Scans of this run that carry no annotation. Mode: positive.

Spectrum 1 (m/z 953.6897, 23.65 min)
226.9514 (4), 953.6896 (100)

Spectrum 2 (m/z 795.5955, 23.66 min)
607.4104 (1), 795.5959 (100)

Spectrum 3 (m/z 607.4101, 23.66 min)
90.9773 (1), 129.9883 (1), 226.9518 (3), 227.2016 (1), 265.9625 (4), 309.2794 (1), 576.3850 (1), 607.4104 (100)

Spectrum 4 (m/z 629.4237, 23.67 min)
227.2016 (2), 309.2790 (1), 561.4520 (1), 629.4242 (100)

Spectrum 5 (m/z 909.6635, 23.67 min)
90.9770 (3), 226.9512 (5), 839.6188 (2), 909.6630 (100)

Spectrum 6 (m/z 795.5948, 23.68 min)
795.5954 (100)

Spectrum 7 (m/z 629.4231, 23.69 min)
227.2006 (2), 309.2802 (1), 629.4238 (100)

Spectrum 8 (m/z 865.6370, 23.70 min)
865.6367 (100)

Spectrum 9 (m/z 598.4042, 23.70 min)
596.3864 (5), 598.4050 (100)

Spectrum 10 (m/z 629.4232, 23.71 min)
227.2008 (2), 309.2796 (1), 629.4235 (100)

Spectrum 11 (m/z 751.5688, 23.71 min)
629.4241 (1), 751.5681 (100)

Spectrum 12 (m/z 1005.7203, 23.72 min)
725.4809 (1), 1005.7209 (100)

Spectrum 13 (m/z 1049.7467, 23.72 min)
769.5062 (2), 1049.7463 (100)

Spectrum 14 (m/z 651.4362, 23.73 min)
227.2001 (1), 309.2794 (1), 620.4166 (2), 649.4470 (1), 651.4357 (100)

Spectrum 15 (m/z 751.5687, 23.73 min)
226.9518 (1), 651.9362 (1), 751.5684 (100)

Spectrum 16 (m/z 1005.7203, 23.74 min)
725.4824 (1), 1005.7195 (100)

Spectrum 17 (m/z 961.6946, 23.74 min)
961.6934 (100)

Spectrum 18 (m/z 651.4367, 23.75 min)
227.2001 (2), 309.2795 (1), 651.4359 (100)

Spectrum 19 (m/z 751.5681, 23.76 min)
265.9626 (1), 651.4360 (2), 651.9363 (2), 652.4374 (1), 751.5684 (100)

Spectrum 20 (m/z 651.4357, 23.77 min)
227.2005 (2), 309.2788 (2), 649.4510 (1), 651.4362 (100)

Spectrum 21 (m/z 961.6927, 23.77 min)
961.6931 (100)

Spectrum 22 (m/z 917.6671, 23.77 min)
90.9769 (1), 129.9879 (2), 226.9519 (1), 265.9632 (2), 917.6681 (100)

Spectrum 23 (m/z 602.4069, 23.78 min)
90.9768 (5), 226.9506 (7), 265.9624 (13), 602.4072 (100)

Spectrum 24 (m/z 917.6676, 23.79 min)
90.9764 (1), 129.9876 (1), 226.9522 (1), 265.9620 (1), 637.4278 (1), 917.6673 (100)

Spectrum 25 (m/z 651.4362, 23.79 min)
227.2014 (2), 309.2779 (1), 651.4363 (100)

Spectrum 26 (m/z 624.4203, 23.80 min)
624.4205 (100)

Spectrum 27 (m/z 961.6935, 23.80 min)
90.9767 (2), 226.9513 (3), 961.6942 (100)

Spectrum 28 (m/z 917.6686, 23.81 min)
90.9768 (1), 129.9876 (2), 226.9500 (1), 265.9621 (2), 401.9376 (1), 637.4288 (1), 917.6675 (100)

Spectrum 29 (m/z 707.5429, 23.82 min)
673.4487 (7), 673.9510 (6), 674.4520 (3), 674.9513 (1), 707.5427 (100)

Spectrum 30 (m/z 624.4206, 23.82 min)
624.4202 (100)

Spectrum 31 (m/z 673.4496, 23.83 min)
85.9978 (1), 90.9767 (3), 129.9872 (2), 226.9516 (5), 227.2006 (3), 265.9621 (10), 309.2782 (2), 362.9268 (1), 401.9358 (2), 673.4492 (100)

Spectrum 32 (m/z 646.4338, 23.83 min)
129.9876 (2), 226.9509 (1), 227.2009 (1), 265.9627 (3), 304.9717 (2), 307.2625 (1), 646.4337 (100)

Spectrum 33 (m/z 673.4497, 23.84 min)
90.9767 (2), 129.9875 (2), 226.9518 (4), 227.2011 (3), 265.9629 (7), 309.2795 (2), 401.9362 (1), 673.4493 (100)

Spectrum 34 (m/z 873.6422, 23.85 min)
90.9762 (2), 226.9513 (2), 873.6414 (100)

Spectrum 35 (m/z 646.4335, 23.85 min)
129.9877 (1), 265.9633 (2), 304.9737 (1), 307.2646 (1), 646.4343 (100)

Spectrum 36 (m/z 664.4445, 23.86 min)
663.4670 (5), 664.4448 (100)

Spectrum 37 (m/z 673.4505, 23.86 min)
85.9976 (1), 90.9766 (2), 129.9880 (2), 226.9522 (3), 227.2012 (2), 265.9627 (5), 309.2795 (2), 401.9385 (1), 673.4504 (100)

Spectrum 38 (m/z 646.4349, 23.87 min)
129.9877 (1), 265.9629 (2), 304.9740 (1), 646.4345 (100)

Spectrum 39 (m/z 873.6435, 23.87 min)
90.9769 (2), 873.6410 (100)

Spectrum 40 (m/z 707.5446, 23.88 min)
673.4509 (26), 673.9523 (20), 674.4538 (7), 674.9508 (3), 707.5429 (100)

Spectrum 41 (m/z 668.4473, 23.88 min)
227.2011 (8), 309.2795 (4), 602.4086 (3), 668.4476 (100)

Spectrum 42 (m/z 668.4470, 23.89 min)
226.9507 (1), 227.2011 (6), 307.2624 (1), 309.2795 (3), 602.4065 (1), 665.9489 (1), 668.4471 (100)

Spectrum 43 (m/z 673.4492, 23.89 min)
90.9768 (1), 129.9874 (1), 226.9519 (2), 227.2009 (1), 265.9619 (4), 309.2799 (1), 401.9381 (1), 673.4496 (100)

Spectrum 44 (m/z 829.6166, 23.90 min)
829.6168 (100)

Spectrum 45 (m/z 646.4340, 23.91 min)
129.9882 (2), 265.9623 (4), 304.9726 (2), 646.4343 (100)

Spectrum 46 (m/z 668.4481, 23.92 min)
227.2020 (1), 307.2628 (1), 309.2775 (1), 668.4479 (100)

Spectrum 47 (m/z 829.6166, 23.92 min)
829.6166 (100)

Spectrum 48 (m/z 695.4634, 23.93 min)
227.2019 (2), 309.2796 (2), 695.4636 (100)

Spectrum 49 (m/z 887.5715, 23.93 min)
226.9510 (3), 887.5696 (100)

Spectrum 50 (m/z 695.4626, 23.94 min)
227.2007 (2), 309.2782 (2), 695.4626 (100)

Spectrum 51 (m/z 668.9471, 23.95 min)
634.4302 (1), 634.9368 (1), 668.9482 (100)

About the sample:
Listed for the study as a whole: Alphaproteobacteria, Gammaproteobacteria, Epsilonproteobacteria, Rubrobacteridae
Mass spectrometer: maXis
Method: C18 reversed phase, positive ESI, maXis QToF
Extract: acetone extract of biomass
Material: bacterial cells
Data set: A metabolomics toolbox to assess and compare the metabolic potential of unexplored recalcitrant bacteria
